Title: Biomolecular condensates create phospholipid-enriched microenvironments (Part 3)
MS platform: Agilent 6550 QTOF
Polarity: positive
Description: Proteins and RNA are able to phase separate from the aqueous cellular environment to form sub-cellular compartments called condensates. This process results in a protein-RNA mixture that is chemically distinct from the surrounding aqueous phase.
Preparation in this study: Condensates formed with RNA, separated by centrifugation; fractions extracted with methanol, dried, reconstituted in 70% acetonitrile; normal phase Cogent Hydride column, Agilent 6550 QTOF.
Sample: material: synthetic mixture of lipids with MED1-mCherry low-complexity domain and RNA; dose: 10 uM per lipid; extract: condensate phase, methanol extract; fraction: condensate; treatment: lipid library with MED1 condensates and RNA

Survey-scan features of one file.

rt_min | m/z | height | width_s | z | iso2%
2.37 | 530.224 | 2.8e4 | 8 | - | -
2.37 | 372.347 | 2.7e4 | 7 | - | -
2.37 | 222.148 | 2.0e4 | 33 | - | -
2.37 | 537.138 | 1.2e4 | 5 | - | -
2.37 | 308.186 | 1.2e4 | 8 | - | -
2.37 | 447.349 | 1.0e4 | 10 | - | -
2.39 | 318.315 | 2.7e4 | 15 | - | -
2.39 | 152.106 | 2.1e4 | 29 | - | -
2.39 | 543.146 | 2.0e4 | 8 | - | -
2.39 | 234.186 | 1.8e4 | 10 | - | -
2.39 | 488.177 | 1.8e4 | 6 | - | -
2.39 | 507.148 | 1.6e4 | 7 | - | -
2.39 | 359.315 | 1.3e4 | 20 | - | -
2.39 | 446.073 | 1.3e4 | 5 | - | -
2.39 | 358.333 | 1.2e4 | 5 | - | -
2.39 | 360.322 | 1.0e4 | 6 | - | -
2.39 | 624.468 | 8.5e3 | 12 | - | -
2.41 | 538.444 | 2.3e4 | 5 | - | -
2.41 | 330.302 | 1.6e4 | 5 | - | -
2.41 | 346.346 | 1.6e4 | 13 | - | -
2.41 | 344.319 | 1.5e4 | 5 | - | -
2.41 | 374.377 | 9.5e3 | 8 | - | -
2.41 | 346.310 | 8.6e3 | 6 | - | -
2.42 | 553.277 | 2.4e4 | 10 | - | -
2.42 | 776.576 | 8.9e3 | 6 | - | -
2.44 | 452.482 | 2.3e4 | 5 | - | -
2.44 | 480.513 | 2.2e4 | 4 | - | -
2.44 | 439.379 | 2.2e4 | 17 | - | -
2.44 | 531.489 | 1.6e4 | 4 | - | -
2.44 | 519.488 | 1.5e4 | 4 | - | -
2.44 | 180.087 | 1.3e4 | 5 | - | -
2.44 | 206.103 | 1.1e4 | 6 | - | -
2.44 | 421.337 | 8.8e3 | 4 | - | -
2.46 | 483.379 | 2.9e4 | 16 | 2 | -
2.46 | 449.149 | 2.5e4 | 9 | - | -
2.46 | 503.458 | 1.8e4 | 4 | - | -
2.46 | 611.260 | 1.8e4 | 7 | - | -
2.46 | 517.473 | 1.8e4 | 4 | - | -
2.46 | 485.288 | 1.5e4 | 6 | - | -
2.46 | 508.304 | 1.4e4 | 5 | - | -
2.46 | 723.516 | 1.3e4 | 7 | - | -
2.46 | 318.279 | 1.3e4 | 8 | - | -
2.46 | 320.258 | 1.1e4 | 6 | - | -
2.46 | 818.642 | 1.1e4 | 24 | - | -
2.47 | 360.362 | 2.8e4 | 6 | - | -
2.47 | 467.277 | 2.4e4 | 12 | - | -
2.47 | 116.070 | 2.1e4 | 16 | - | -
2.47 | 449.266 | 2.1e4 | 8 | - | -
2.47 | 451.164 | 1.7e4 | 7 | - | -
2.47 | 306.242 | 1.5e4 | 10 | - | -
2.47 | 766.553 | 1.4e4 | 6 | - | -
2.47 | 332.294 | 1.3e4 | 11 | - | -
2.47 | 539.287 | 1.3e4 | 7 | - | -
2.47 | 764.544 | 1.2e4 | 6 | - | -
2.47 | 950.726 | 1.1e4 | 8 | - | -
2.49 | 292.225 | 3.1e4 | 9 | - | -
2.49 | 390.358 | 2.7e4 | 5 | - | -
2.49 | 298.309 | 2.2e4 | 5 | - | -
2.49 | 290.248 | 1.7e4 | 8 | - | -
2.49 | 775.551 | 1.3e4 | 6 | - | -
2.50 | 412.280 | 2.5e4 | 15 | - | -
2.50 | 270.279 | 2.4e4 | 4 | - | -
2.50 | 236.201 | 1.8e4 | 8 | - | -
2.52 | 264.196 | 2.5e4 | 28 | - | -
2.52 | 262.215 | 2.1e4 | 6 | - | -
2.52 | 276.231 | 1.9e4 | 7 | - | -
2.52 | 250.216 | 1.7e4 | 5 | - | -
2.54 | 228.232 | 3.0e4 | 4 | - | -
2.54 | 178.159 | 2.8e4 | 4 | - | -
2.54 | 194.155 | 1.9e4 | 5 | - | -
2.56 | 372.242 | 2.0e4 | 4 | - | -
2.56 | 250.181 | 1.8e4 | 12 | - | -
2.59 | 196.133 | 2.4e4 | 34 | - | -
2.60 | 296.207 | 1.7e4 | 5 | - | -
2.65 | 1127.589 | 3.1e4 | 13 | - | -
2.67 | 299.163 | 3.0e4 | 16 | - | -
2.72 | 663.454 | 2.3e4 | 22 | - | -
2.72 | 269.248 | 1.8e4 | 16 | - | -
2.74 | 241.217 | 2.0e4 | 17 | - | -
2.74 | 255.193 | 2.0e4 | 16 | - | -
2.74 | 297.242 | 1.9e4 | 12 | - | -
2.74 | 288.181 | 1.9e4 | 4 | - | -
2.74 | 326.203 | 1.8e4 | 6 | - | -
2.74 | 283.226 | 1.7e4 | 12 | - | -
2.75 | 393.286 | 1.8e4 | 10 | - | -
2.77 | 269.211 | 2.3e4 | 19 | - | -
2.77 | 227.166 | 1.7e4 | 6 | - | -
2.79 | 352.057 | 2.4e4 | 19 | - | -
2.79 | 505.391 | 2.3e4 | 9 | - | -
2.79 | 732.547 | 1.7e4 | 7 | - | -
2.79 | 171.137 | 1.7e4 | 9 | - | -
2.80 | 196.130 | 2.5e4 | 12 | - | -
2.80 | 144.066 | 2.0e4 | 10 | - | -
2.82 | 368.255 | 2.5e4 | 15 | - | -
2.82 | 351.061 | 1.9e4 | 10 | - | -
2.84 | 218.105 | 2.1e4 | 9 | - | -
2.85 | 212.151 | 1.9e4 | 7 | - | -
2.87 | 209.157 | 2.7e4 | 26 | - | -
2.87 | 291.261 | 2.1e4 | 15 | - | -
2.89 | 122.096 | 2.9e4 | 75 | - | -
2.89 | 241.180 | 2.0e4 | 15 | - | -
2.89 | 263.232 | 1.6e4 | 7 | - | -
2.90 | 219.175 | 2.6e4 | 16 | - | -
2.92 | 227.201 | 2.0e4 | 14 | - | -
2.94 | 223.206 | 3.1e4 | 19 | - | -
2.94 | 354.286 | 2.0e4 | 170 | - | -
2.94 | 307.202 | 2.0e4 | 13 | - | -
2.98 | 241.187 | 1.9e4 | 8 | - | -
3.00 | 236.166 | 2.9e4 | 227 | - | -
3.00 | 313.280 | 2.1e4 | 6 | - | -
3.02 | 209.164 | 2.7e4 | 16 | - | -
3.02 | 149.024 | 2.4e4 | 126 | - | -
3.02 | 353.236 | 2.4e4 | 30 | - | -
3.02 | 964.714 | 2.2e4 | 18 | - | -
3.02 | 348.050 | 2.2e4 | 6 | - | -
3.02 | 368.259 | 2.1e4 | 22 | - | -
3.02 | 354.235 | 2.1e4 | 22 | - | -
3.02 | 338.348 | 2.1e4 | 10 | - | -
3.02 | 165.061 | 1.8e4 | 11 | - | -
3.03 | 237.223 | 2.7e4 | 128 | - | -
3.03 | 219.139 | 2.6e4 | 123 | - | -
3.03 | 254.181 | 2.4e4 | 13 | - | -
3.03 | 241.222 | 2.1e4 | 13 | - | -
3.03 | 307.208 | 1.9e4 | 15 | - | -
3.05 | 121.051 | 2.6e4 | 32 | - | -
3.05 | 351.232 | 1.8e4 | 16 | - | -
3.07 | 121.046 | 2.5e4 | 9 | - | -
3.07 | 321.320 | 2.0e4 | 18 | - | -
3.07 | 213.192 | 1.8e4 | 9 | - | -
3.08 | 227.207 | 1.8e4 | 8 | - | -
3.12 | 121.056 | 2.5e4 | 9 | - | -
3.20 | 1037.775 | 2.0e4 | 14 | - | -
3.23 | 527.406 | 1.8e4 | 8 | - | -
3.25 | 238.116 | 2.9e4 | 149 | - | -
3.38 | 307.202 | 1.8e4 | 8 | - | -
3.45 | 250.131 | 3.0e4 | 15 | - | -
3.45 | 483.379 | 1.8e4 | 9 | - | -
3.65 | 241.217 | 1.9e4 | 28 | - | -
3.76 | 122.097 | 3.1e4 | 194 | - | -
3.78 | 121.051 | 2.0e4 | 21 | - | -
3.83 | 127.016 | 2.3e4 | 6 | - | -
3.83 | 305.158 | 2.2e4 | 12 | - | -
3.86 | 190.091 | 2.8e4 | 156 | - | -
3.86 | 505.391 | 2.8e4 | 25 | - | -
3.91 | 177.088 | 1.9e4 | 18 | - | -
4.01 | 321.315 | 1.7e4 | 11 | - | -
4.06 | 227.199 | 2.1e4 | 11 | - | -
4.06 | 307.202 | 1.8e4 | 17 | - | -
4.28 | 89.071 | 2.9e4 | 156 | - | -
4.28 | 291.262 | 2.0e4 | 68 | - | -
4.33 | 331.055 | 2.3e4 | 139 | - | -
4.33 | 208.120 | 1.9e4 | 7 | - | -
4.33 | 213.185 | 1.8e4 | 7 | - | -
4.39 | 1038.778 | 2.0e4 | 17 | - | -
4.41 | 527.905 | 2.9e4 | 24 | - | -
4.46 | 284.295 | 1.9e4 | 12 | - | -
4.52 | 354.231 | 1.7e4 | 7 | - | -
4.64 | 321.315 | 1.8e4 | 15 | - | -
4.66 | 121.051 | 1.9e4 | 10 | - | -
4.71 | 415.212 | 2.2e4 | 76 | - | -
4.71 | 241.216 | 2.0e4 | 45 | - | -
4.71 | 236.096 | 1.9e4 | 13 | - | -
4.75 | 254.175 | 2.6e4 | 165 | - | -
4.75 | 513.389 | 1.9e4 | 14 | - | -
4.77 | 348.043 | 3.0e4 | 22 | - | -
4.77 | 209.118 | 2.8e4 | 138 | - | -
4.77 | 353.233 | 2.2e4 | 98 | - | -
4.77 | 177.087 | 1.9e4 | 30 | - | -
4.77 | 307.202 | 1.8e4 | 25 | - | -
4.80 | 236.096 | 1.8e4 | 19 | - | -
4.85 | 354.230 | 1.9e4 | 18 | - | -
4.90 | 265.140 | 2.4e4 | 12 | - | -
4.99 | 967.697 | 1.8e4 | 9 | - | -
5.23 | 371.228 | 2.9e4 | 15 | - | -
5.23 | 236.096 | 1.7e4 | 9 | - | -
5.35 | 744.554 | 2.0e4 | 8 | - | -
5.50 | 790.374 | 2.9e4 | 16 | - | -
5.50 | 995.558 | 2.2e4 | 5 | - | -
5.60 | 1010.720 | 3.0e4 | 28 | - | -
5.81 | 350.059 | 2.2e4 | 22 | - | -
5.83 | 790.374 | 2.6e4 | 11 | - | -
6.03 | 536.391 | 2.7e4 | 18 | - | -
6.06 | 1054.746 | 2.6e4 | 15 | - | -
6.19 | 390.285 | 2.5e4 | 7 | - | -
6.33 | 130.159 | 1.9e4 | 12 | - | -
6.39 | 558.404 | 3.1e4 | 18 | - | -
6.46 | 558.906 | 1.8e4 | 6 | - | -
6.51 | 122.096 | 1.9e4 | 9 | - | -
6.66 | 921.244 | 1.8e4 | 6 | - | -
6.79 | 580.418 | 3.0e4 | 15 | 2 | -
6.84 | 296.206 | 2.2e4 | 33 | - | -
6.86 | 1228.871 | 2.8e4 | 7 | - | -
6.87 | 130.159 | 2.1e4 | 13 | - | -
7.09 | 173.092 | 2.4e4 | 104 | - | -
7.12 | 233.114 | 2.5e4 | 32 | - | -
7.14 | 602.431 | 2.5e4 | 12 | - | -
7.17 | 901.237 | 2.1e4 | 8 | - | -
7.24 | 134.081 | 2.8e4 | 7 | - | -
7.32 | 1344.952 | 2.4e4 | 6 | - | -
7.42 | 624.444 | 2.3e4 | 10 | - | -
